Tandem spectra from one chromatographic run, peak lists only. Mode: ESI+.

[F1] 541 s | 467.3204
strong (>30%): 465.317 450.369 447.342 422.167 400.063 396.405 390.196 377.203 368.353 356.261 355.266 344.138 341.198 338.190 330.211 329.178 322.252 287.906 281.275 260.221 246.177 164.015 163.154 145.095 134.069 129.987 123.088 121.099

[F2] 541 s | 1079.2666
strong (>30%): 1079.262 1077.260 355.067 301.060
medium (5-30%): 931.007 431.079 408.836 406.806 400.297 373.062 362.926 362.013 359.062 357.070 356.070 355.018 354.692 342.031 341.024 285.014 270.996 266.975 227.071 226.941 225.063 223.059 168.049 90.977

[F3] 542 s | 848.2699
strong (>30%): 808.988 808.004 359.031 355.071 300.059 299.061 266.999 225.035 223.065
medium (5-30%): 845.561 844.488 371.095 367.887 357.068 356.069 343.020 342.022 341.015 285.012 281.053 268.987 226.984 224.061 207.037 187.087 185.113 167.054 149.040

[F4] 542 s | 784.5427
strong (>30%): 122.099
medium (5-30%): 782.547 782.122 770.720 764.841 736.822 667.645 663.462 552.337 545.329 525.076 500.724 497.282 409.255 409.130 345.154 310.030 226.946 219.175 199.094 123.104 122.862 108.081 107.074 106.952 106.062 85.942 64.913

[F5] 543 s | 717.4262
strong (>30%): 497.278 441.218
medium (5-30%): 717.434 715.486 714.482 714.438 671.371 664.461 645.397 573.368 563.493 499.366 498.276 481.232 469.197 397.280 243.950 226.953 195.919 193.168 185.099 165.909 158.972 152.118 151.106 134.000 123.118 119.086

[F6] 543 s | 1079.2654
strong (>30%): 1079.263 1077.260 553.389 313.180
medium (5-30%): 565.399 448.128 359.082 358.070 356.073 355.072 341.013 331.282 313.016 300.075 299.978 299.061 289.120 284.994 282.053 269.001 268.975 267.020 263.200 247.913 225.036 166.990 121.032 85.864

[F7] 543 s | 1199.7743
strong (>30%): 1199.764 537.395
medium (5-30%): 1198.031 1197.751 1179.804 1169.681 1168.041 899.517 897.107 888.656 845.548 823.677 739.753 685.429 676.373 646.373 607.802 564.230 542.934 507.386 471.213 445.975 436.876 313.171 285.110 243.130 219.174 158.954

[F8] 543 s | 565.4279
strong (>30%): 565.428 563.380
medium (5-30%): 563.871 563.158 562.864 562.486 562.367 527.313 525.402 524.394 522.399 506.347 495.376 490.348 441.218 433.289 423.722 349.166 311.307 311.187 310.310 282.829 282.282 226.952 190.121 158.964 147.109 102.079

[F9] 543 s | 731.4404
strong (>30%): 729.468 687.427 686.434 676.375 675.371 674.367 620.313 619.314 615.341 329.185 219.173
medium (5-30%): 729.526 706.799 688.510 621.331 616.362 529.619 489.018 479.213 464.458 324.894 320.856 316.186 206.851 198.134 185.118 129.996 95.087

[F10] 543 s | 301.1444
strong (>30%): 299.208 274.151 254.180 254.148 238.159 225.012 216.180 213.110 212.234 212.149 209.928 206.777 204.178 198.126 197.109 185.132 185.113 184.115 172.119 171.097 169.084 159.077 157.085 150.088 145.081 106.065 91.062 54.970

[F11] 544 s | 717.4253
strong (>30%): 498.284 497.280
medium (5-30%): 717.421 715.416 714.468 647.334 641.787 633.309 553.399 508.300 497.342 497.180 471.334 443.222 441.215 409.275 385.157 364.166 244.136 242.928 230.234 210.130 193.160 158.963 157.088 151.113 137.098 96.875

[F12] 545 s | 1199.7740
strong (>30%): 1199.769
medium (5-30%): 1197.753 1196.783 1185.719 988.098 922.578 921.703 901.608 900.581 781.694 637.443 572.358 553.402 543.458 538.375 537.393 524.429 448.913 430.927 353.910 284.898 259.176 226.952 220.172 219.176 216.921 195.015 158.970

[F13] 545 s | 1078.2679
strong (>30%): 1078.258 553.388 285.003
medium (5-30%): 734.717 554.380 498.886 431.085 430.085 373.121 373.088 360.022 359.033 358.057 355.067 344.030 342.015 313.183 300.061 287.006 286.015 285.033 281.054 266.998 265.963 240.096 239.103 222.052 178.073

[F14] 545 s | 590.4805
strong (>30%): 588.406 587.536 587.435 587.368 550.566 550.421 548.397 522.061 411.493 331.185 326.148 320.255 252.877 188.112 185.886 172.056
medium (5-30%): 551.393 549.394 519.377 504.322 503.351 443.067 436.057 386.830 318.199 310.300 309.319 122.982

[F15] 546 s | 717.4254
strong (>30%): 497.277
medium (5-30%): 715.413 714.473 696.488 647.355 631.457 540.794 501.116 498.282 497.199 442.254 442.218 441.222 313.178 226.952 221.933 220.814 209.151 193.190 193.158 190.898 190.137 184.895 152.116 151.113 150.144 137.103 122.096

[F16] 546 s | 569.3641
strong (>30%): 567.568 567.474 567.436 566.436 566.421 552.328 543.472 529.390 527.843 527.417 525.343 505.393 497.281 425.363 391.270 331.112 305.241 254.884 249.030 243.816 227.964 226.952 219.205 201.901 197.038 163.154 158.970 122.105

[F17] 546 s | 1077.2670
strong (>30%): 1077.265 373.105 371.092 357.062 356.068 355.069
medium (5-30%): 1053.239 572.301 565.425 554.382 553.381 359.036 358.080 342.019 341.025 285.010 283.054 281.049 268.014 267.001 239.118 227.960 226.949 226.031 225.046 179.974 149.049 102.133

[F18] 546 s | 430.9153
strong (>30%): 429.379 429.330 429.276 428.431 428.385 411.404 390.251 371.155 347.146 341.202 337.031 333.274 313.185 311.289 302.358 238.912 227.128 226.950 222.138 173.120 169.111 163.144 160.115 158.963 148.127 135.831 123.114 90.975

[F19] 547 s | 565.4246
strong (>30%): 565.430 563.375 525.414 523.398 311.320 282.274 226.952 184.888 158.965
medium (5-30%): 563.517 527.427 507.431 473.380 459.368 425.667 397.249 364.171 357.314 345.406 312.330 310.305 307.121 300.309 299.296 269.148 225.891 203.996 156.960

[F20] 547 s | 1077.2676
strong (>30%): 1077.262 498.894 357.072 356.067 355.075 226.950
medium (5-30%): 685.436 622.388 546.255 469.913 432.088 417.221 373.096 371.099 362.927 341.011 301.051 300.109 297.086 287.013 285.008 283.059 282.052 281.052 238.214 227.960 149.051 135.002

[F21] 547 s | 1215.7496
strong (>30%): 1215.750 1213.716 685.419 554.373 313.191
medium (5-30%): 1211.253 1180.570 1152.267 933.566 929.987 877.814 739.715 735.699 574.841 553.396 541.886 509.922 472.899 464.905 402.858 400.792 397.261 371.101 362.930 355.072 341.014 242.919 226.969

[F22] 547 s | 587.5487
strong (>30%): 587.550 584.906 569.832 549.419 521.380
medium (5-30%): 585.431 569.494 566.393 554.093 547.397 524.397 505.380 498.375 460.354 453.458 452.259 421.836 417.303 373.224 314.235 287.234 280.988 226.970 226.947 209.156 199.172 138.847 133.110

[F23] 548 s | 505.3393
strong (>30%): 505.333 503.409 461.324 375.334 242.162 236.173
medium (5-30%): 503.346 487.307 403.246 399.331 379.308 363.286 355.075 305.268 299.127 292.170 282.197 263.051 260.241 259.955 235.235 225.162 184.889 179.025 173.136 171.063 161.140 150.193

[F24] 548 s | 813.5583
strong (>30%): 813.560 430.898 362.937 296.143 270.980 100.886
medium (5-30%): 811.640 757.524 740.463 666.659 568.821 515.791 503.829 411.356 378.224 367.200 352.177 335.094 314.200 265.968 244.108 229.959 226.950 149.104 145.971 130.160 122.098 70.885

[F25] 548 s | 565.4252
strong (>30%): 565.427 563.375 523.401 283.289 226.952 158.966 145.100
medium (5-30%): 562.346 545.353 527.444 521.402 521.370 518.352 513.299 489.203 485.714 375.280 374.868 363.165 310.293 307.721 282.281 279.040 252.874 250.112 245.185 210.125 129.984

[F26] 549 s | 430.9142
strong (>30%): 429.332 416.348 370.204 325.142 316.193 311.282 301.165 276.168 263.135 254.062 253.067 252.871 249.231 233.802 229.148 226.951 209.105 207.212 200.825 186.086 185.118 184.902 176.116 158.964 134.097 93.073 74.917 65.021

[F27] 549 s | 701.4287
strong (>30%): 701.435 645.366 226.952
medium (5-30%): 699.592 699.485 699.464 698.982 698.569 698.506 697.785 681.447 646.379 589.314 473.908 455.155 442.196 441.234 437.180 401.250 326.123 312.098 298.917 291.195 263.184 232.168 226.035 177.113 158.965

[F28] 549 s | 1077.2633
strong (>30%): 1077.256 685.409 537.404 497.283 357.065 226.948
medium (5-30%): 858.959 685.496 505.089 503.096 472.904 432.808 429.096 422.875 374.090 373.093 360.029 356.073 355.070 347.985 337.078 302.060 297.083 282.073 224.066 159.974 149.061 148.190

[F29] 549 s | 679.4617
strong (>30%): 679.463 607.372 552.351 551.321 495.267 440.215 439.199 122.107
medium (5-30%): 677.460 676.950 676.420 655.096 612.388 607.406 552.319 511.266 496.239 493.257 413.255 409.271 399.136 250.915 220.929 215.081 186.122 158.966 133.979 117.090

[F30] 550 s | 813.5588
strong (>30%): 813.558 453.263 242.912 226.952 207.095 131.072
medium (5-30%): 797.239 789.861 777.620 735.056 685.834 572.515 537.401 497.274 494.282 417.213 395.715 373.001 300.867 270.148 249.068 234.902 226.121 164.145 154.094 150.132 90.977 47.068

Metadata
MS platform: maXis
Sample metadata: dose: 10 µM; extract: methanol; run type: standard
Study: NIH Pharmacologically Active Library
